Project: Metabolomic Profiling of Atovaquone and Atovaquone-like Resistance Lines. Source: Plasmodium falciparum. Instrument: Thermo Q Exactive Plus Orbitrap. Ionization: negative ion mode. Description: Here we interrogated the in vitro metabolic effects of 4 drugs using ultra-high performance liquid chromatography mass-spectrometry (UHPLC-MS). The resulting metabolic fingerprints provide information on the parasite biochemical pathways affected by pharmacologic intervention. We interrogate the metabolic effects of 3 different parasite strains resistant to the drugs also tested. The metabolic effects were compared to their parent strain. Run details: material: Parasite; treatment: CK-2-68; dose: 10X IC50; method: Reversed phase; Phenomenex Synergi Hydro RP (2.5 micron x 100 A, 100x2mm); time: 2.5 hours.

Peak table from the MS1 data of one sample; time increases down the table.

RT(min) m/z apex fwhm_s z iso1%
18.54 394.976 2.3e5 6 - -
18.55 345.189 4.5e5 7 1 12
18.55 306.192 4.2e5 7 1 17
18.55 325.214 3.1e5 13 1 17
18.55 523.376 2.8e5 7 1 27
18.55 489.295 1.7e5 6 1 30
18.55 594.449 1.3e5 5 1 34
18.55 358.205 1.3e5 9 - -
18.55 537.391 1.2e5 5 - -
18.55 487.339 1.2e5 5 1 26
18.55 350.234 1.1e5 6 - -
18.55 400.271 9.6e4 7 - -
18.56 253.145 6.0e5 6 1 15
18.56 537.355 5.8e5 5 1 25
18.56 322.164 5.2e5 6 1 15
18.56 539.371 2.8e5 7 1 27
18.56 252.161 2.8e5 20 - -
18.56 503.311 2.1e5 5 1 25
18.56 521.360 2.0e5 6 1 21
18.56 484.340 1.9e5 8 1 29
18.56 451.318 1.6e5 8 1 23
18.56 265.200 1.1e5 13 - -
18.56 269.195 1.1e5 12 - -
18.56 494.313 1.0e5 4 - -
18.56 493.365 9.2e4 6 1 31
18.56 550.386 9.0e4 7 1 37
18.57 469.329 4.3e5 8 1 26
18.57 399.287 2.8e5 12 1 22
18.57 369.240 2.7e5 13 1 21
18.57 378.190 1.2e5 10 1 21
18.57 527.371 1.2e5 24 1 32
18.57 357.276 1.1e5 9 - -
18.57 580.397 1.1e5 7 1 41
18.58 471.344 1.4e5 8 1 25
18.58 553.386 1.4e5 6 1 23
18.58 593.381 1.2e5 6 1 26
18.59 498.355 1.1e5 7 - -
18.60 316.908 6.6e5 6 1 7
18.60 402.212 3.9e5 7 1 17
18.60 339.229 3.7e5 8 1 19
18.60 290.198 1.8e5 8 - -
18.60 401.215 1.7e5 8 - -
18.61 257.187 2.9e5 13 1 14
18.61 341.209 2.2e5 7 1 19
18.61 279.208 2.1e5 12 1 17
18.61 381.276 1.8e5 7 1 24
18.61 360.293 1.5e5 11 - -
18.61 554.381 9.2e4 22 - -
18.62 384.312 1.4e5 9 1 22
18.62 281.187 1.2e5 15 - -
18.62 373.141 1.2e5 6 - -
18.63 388.271 9.2e4 9 - -
18.64 301.213 2.8e5 8 1 17
18.64 540.402 1.8e5 11 1 28
18.64 262.181 1.5e5 10 - -
18.64 303.193 1.4e5 14 - -
18.64 264.137 1.2e5 9 - -
18.64 379.224 1.2e5 7 - -
18.65 372.276 1.9e5 6 1 27
18.65 370.224 1.8e5 8 1 22
18.65 354.265 1.1e5 7 - -
18.65 390.227 1.1e5 7 - -
18.65 434.311 1.0e5 7 - -
18.66 305.174 3.2e5 5 1 20
18.66 441.334 3.2e5 5 1 23
18.66 300.182 3.1e5 29 1 15
18.66 481.402 2.5e5 7 1 29
18.66 383.292 1.6e5 8 - -
18.66 356.281 1.5e5 9 1 25
18.66 404.227 1.2e5 8 - -
18.66 410.292 9.3e4 6 - -
18.66 352.250 9.1e4 6 - -
18.67 426.323 1.3e5 7 1 26
18.68 424.307 2.6e5 6 1 26
18.69 425.339 5.3e5 6 1 28
18.69 269.140 1.5e5 7 - -
18.69 511.376 1.5e5 37 - -
18.69 479.386 1.4e5 5 1 31
18.69 310.167 9.1e4 18 - -
18.70 510.392 1.7e5 8 1 38
18.70 371.292 1.0e5 14 - -
18.70 442.318 9.6e4 10 - -
18.71 318.184 1.3e5 10 1 22
18.72 397.308 5.1e5 8 1 24
18.72 326.198 4.4e5 22 1 21
18.72 319.216 2.2e5 7 1 16
18.72 373.263 2.2e5 7 1 22
18.72 283.239 2.0e5 7 1 17
18.72 298.166 1.6e5 14 1 15
18.72 337.287 1.2e5 8 1 22
18.72 293.187 1.1e5 10 - -
18.72 564.439 9.5e4 7 1 34
18.73 388.233 2.2e5 8 1 15
18.73 317.208 1.3e5 8 - -
18.73 427.986 1.2e5 5 - -
18.73 387.236 1.0e5 7 - -
18.74 327.229 4.2e5 8 1 18
18.74 371.256 2.8e5 11 1 20
18.74 461.182 1.3e5 7 1 27
18.74 293.164 9.4e4 12 - -
